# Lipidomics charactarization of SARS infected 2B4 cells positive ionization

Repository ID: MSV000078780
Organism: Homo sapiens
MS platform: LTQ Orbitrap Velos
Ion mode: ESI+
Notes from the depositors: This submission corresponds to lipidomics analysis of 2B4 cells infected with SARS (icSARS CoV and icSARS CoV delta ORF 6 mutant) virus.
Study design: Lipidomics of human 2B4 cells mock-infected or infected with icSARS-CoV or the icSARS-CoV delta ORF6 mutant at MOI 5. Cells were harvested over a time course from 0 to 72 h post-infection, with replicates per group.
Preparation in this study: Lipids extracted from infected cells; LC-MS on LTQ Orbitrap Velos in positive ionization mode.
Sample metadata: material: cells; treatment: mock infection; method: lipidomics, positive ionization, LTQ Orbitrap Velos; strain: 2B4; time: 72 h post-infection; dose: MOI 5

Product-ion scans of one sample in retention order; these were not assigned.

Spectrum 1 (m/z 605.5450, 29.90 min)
135.027 : 2
137.115 : 2
149.074 : 2
151.131 : 2
163.168 : 1
165.090 : 2
247.198 : 8
249.219 : 3
265.210 : 31
266.243 : 2
267.239 : 12
321.256 : 6
341.268 : 9
531.509 : 6
549.408 : 2
605.551 : 100

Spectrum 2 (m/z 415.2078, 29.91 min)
119.061 : 100
126.981 : 7
132.992 : 5
171.111 : 15
270.251 : 29
271.237 : 6
277.070 : 7
295.093 : 27

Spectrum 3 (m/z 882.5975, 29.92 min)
184.117 : 17
283.033 : 20
341.139 : 6
508.464 : 8
544.385 : 10
600.324 : 18
605.664 : 5
621.456 : 22
622.508 : 100
623.545 : 22
625.554 : 5
640.624 : 9
683.642 : 5
697.674 : 13
723.578 : 6
724.528 : 9
741.727 : 7
795.544 : 13
823.560 : 6
837.483 : 7
838.666 : 7
846.976 : 10
847.740 : 6
854.728 : 5
864.554 : 92
865.558 : 17
866.635 : 5
873.523 : 5

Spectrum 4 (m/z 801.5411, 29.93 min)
184.072 : 100
185.075 : 11
219.172 : 10

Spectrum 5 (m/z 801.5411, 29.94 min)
183.999 : 21
203.077 : 6
219.103 : 100
580.396 : 7
581.397 : 7
616.550 : 5
620.415 : 7
621.431 : 7
728.549 : 8
782.587 : 10
783.613 : 27
784.493 : 33

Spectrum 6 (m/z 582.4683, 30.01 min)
298.259 : 65
299.245 : 6
316.273 : 55
372.281 : 100
373.280 : 65
456.295 : 4
526.285 : 9
564.457 : 64
565.428 : 9

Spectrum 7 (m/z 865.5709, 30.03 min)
481.309 : 5
605.672 : 8
654.623 : 7
679.743 : 14
680.634 : 100
764.427 : 4
821.777 : 6
829.679 : 5
830.683 : 5
847.585 : 47
848.590 : 16

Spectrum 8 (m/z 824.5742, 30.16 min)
184.004 : 25
464.311 : 6
482.360 : 6
544.343 : 7
551.526 : 5
566.376 : 5
606.488 : 4
611.566 : 11
625.537 : 14
639.576 : 63
788.526 : 7
790.606 : 5
806.581 : 100
807.541 : 10

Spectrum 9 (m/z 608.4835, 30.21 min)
298.283 : 100
299.283 : 6
337.168 : 6
590.488 : 27

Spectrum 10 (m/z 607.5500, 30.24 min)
265.192 : 14
266.185 : 16
267.190 : 10
268.214 : 6
298.251 : 100
337.148 : 6
532.488 : 4
551.333 : 13
589.451 : 6
590.473 : 27
607.544 : 59

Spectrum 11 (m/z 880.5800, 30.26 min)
184.069 : 11
282.963 : 12
556.500 : 10
575.311 : 5
579.565 : 5
605.705 : 36
607.702 : 6
620.690 : 5
621.558 : 44
625.625 : 5
681.685 : 14
695.643 : 18
720.427 : 4
721.512 : 5
722.485 : 9
738.598 : 4
739.696 : 6
777.628 : 7
783.150 : 5
793.587 : 13
821.579 : 8
822.518 : 7
824.453 : 7
834.713 : 8
836.636 : 7
844.526 : 9
862.593 : 100
863.643 : 17

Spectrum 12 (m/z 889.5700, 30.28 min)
255.180 : 7
282.955 : 24
284.057 : 8
285.006 : 8
345.332 : 5
505.281 : 16
605.452 : 7
606.483 : 5
607.619 : 9
627.577 : 9
628.637 : 19
629.567 : 100
647.606 : 5
704.706 : 4
829.993 : 5
845.631 : 6
871.554 : 30
872.590 : 5

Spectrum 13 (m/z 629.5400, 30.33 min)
267.222 : 4
271.213 : 9
289.218 : 6
341.294 : 100
342.289 : 42
343.282 : 16
345.252 : 21
611.507 : 4

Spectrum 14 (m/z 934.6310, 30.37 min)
283.012 : 5
527.372 : 9
673.603 : 10
674.541 : 42
693.370 : 31
731.483 : 25
749.382 : 100
787.578 : 9
804.853 : 6
805.499 : 16
843.558 : 7
899.535 : 8
916.585 : 25
917.756 : 6
934.638 : 14

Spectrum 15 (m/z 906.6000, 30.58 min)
184.009 : 6
282.215 : 5
283.032 : 10
287.002 : 4
299.213 : 5
522.292 : 8
624.695 : 5
645.767 : 14
646.488 : 49
648.508 : 5
721.322 : 6
765.656 : 14
769.852 : 6
783.362 : 5
815.502 : 5
830.275 : 10
832.829 : 4
833.607 : 5
846.629 : 10
847.566 : 6
850.597 : 5
860.535 : 7
862.432 : 13
870.611 : 8
871.417 : 6
877.772 : 6
888.602 : 100
889.686 : 24

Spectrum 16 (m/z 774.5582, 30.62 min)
184.021 : 100
390.323 : 6
496.307 : 6
522.352 : 7
589.546 : 66
590.217 : 4
591.613 : 4
606.539 : 5
631.613 : 4
633.550 : 6
715.454 : 11
756.550 : 54
757.593 : 6

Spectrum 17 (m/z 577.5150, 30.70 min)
123.047 : 2
135.046 : 3
137.072 : 2
149.044 : 2
151.081 : 2
163.113 : 2
165.082 : 2
221.142 : 2
237.150 : 4
239.176 : 16
247.203 : 8
265.187 : 31
267.190 : 2
321.215 : 10
341.375 : 1
503.603 : 5
521.359 : 3
559.433 : 3
577.523 : 100

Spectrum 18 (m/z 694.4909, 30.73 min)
184.041 : 28
337.295 : 8
514.572 : 6
582.309 : 4
607.423 : 100
638.393 : 30
676.502 : 17
677.514 : 12

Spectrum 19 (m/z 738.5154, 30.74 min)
154.959 : 7
184.073 : 56
185.056 : 12
211.041 : 8
218.076 : 11
263.222 : 8
264.185 : 5
265.188 : 24
301.242 : 5
303.253 : 13
321.255 : 8
339.285 : 5
364.205 : 25
375.222 : 78
378.246 : 8
401.269 : 5
419.263 : 9
475.232 : 22
597.494 : 71
602.748 : 9
603.573 : 35
640.515 : 6
679.517 : 7
682.363 : 21
702.683 : 7
703.482 : 10
720.489 : 100
721.528 : 30

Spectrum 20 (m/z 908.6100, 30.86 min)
282.969 : 20
284.208 : 5
626.621 : 10
647.693 : 16
648.562 : 100
650.617 : 13
666.486 : 4
808.748 : 5
872.875 : 7
890.751 : 30
891.582 : 7

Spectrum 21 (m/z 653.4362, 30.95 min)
169.029 : 6
171.071 : 5
199.072 : 8
201.092 : 4
229.095 : 6
239.163 : 6
251.096 : 9
259.044 : 10
267.180 : 5
277.108 : 5
341.264 : 19
342.257 : 5
365.307 : 6
367.337 : 11
369.242 : 12
383.226 : 6
515.356 : 30
517.357 : 29
533.357 : 84
541.298 : 4
597.355 : 42
625.402 : 6
634.853 : 10
635.464 : 100
636.356 : 4

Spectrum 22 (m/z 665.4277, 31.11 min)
443.232 : 12
499.320 : 10
553.290 : 5
591.401 : 11
609.335 : 72
647.418 : 100
648.114 : 4

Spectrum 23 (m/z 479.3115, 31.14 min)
188.183 : 5
244.749 : 4
367.106 : 42
367.187 : 100
423.168 : 38

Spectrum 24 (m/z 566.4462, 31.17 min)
184.019 : 8
295.147 : 12
298.266 : 84
316.286 : 21
342.310 : 4
356.217 : 4
489.460 : 7
507.477 : 7
509.396 : 7
510.330 : 15
530.387 : 5
548.454 : 100
549.356 : 13

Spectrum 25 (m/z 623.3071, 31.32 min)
267.208 : 32
321.986 : 15
511.268 : 9
567.339 : 100
605.441 : 9
606.275 : 56

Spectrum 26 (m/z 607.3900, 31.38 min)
265.212 : 9
266.200 : 9
267.200 : 5
495.280 : 8
551.325 : 100

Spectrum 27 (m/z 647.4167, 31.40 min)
184.016 : 1
423.164 : 2
479.240 : 6
480.260 : 2
535.310 : 10
536.310 : 3
591.371 : 18
592.368 : 2
629.530 : 2
630.497 : 1
647.409 : 100

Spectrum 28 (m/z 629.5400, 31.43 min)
267.229 : 5
271.208 : 9
289.188 : 7
341.286 : 100
342.271 : 38
343.273 : 18
345.241 : 25
555.499 : 4
611.533 : 4

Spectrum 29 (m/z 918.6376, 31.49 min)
399.125 : 9
455.206 : 10
511.299 : 20
565.188 : 85
567.216 : 4
621.211 : 100
623.434 : 5
677.227 : 69
733.289 : 17

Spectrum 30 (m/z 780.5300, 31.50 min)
183.986 : 100
184.973 : 19
185.975 : 6
509.454 : 4
537.309 : 9
593.332 : 20
621.428 : 20
622.415 : 21
638.400 : 6
639.514 : 11
649.514 : 5
650.404 : 14
666.468 : 7
734.476 : 6
762.502 : 21
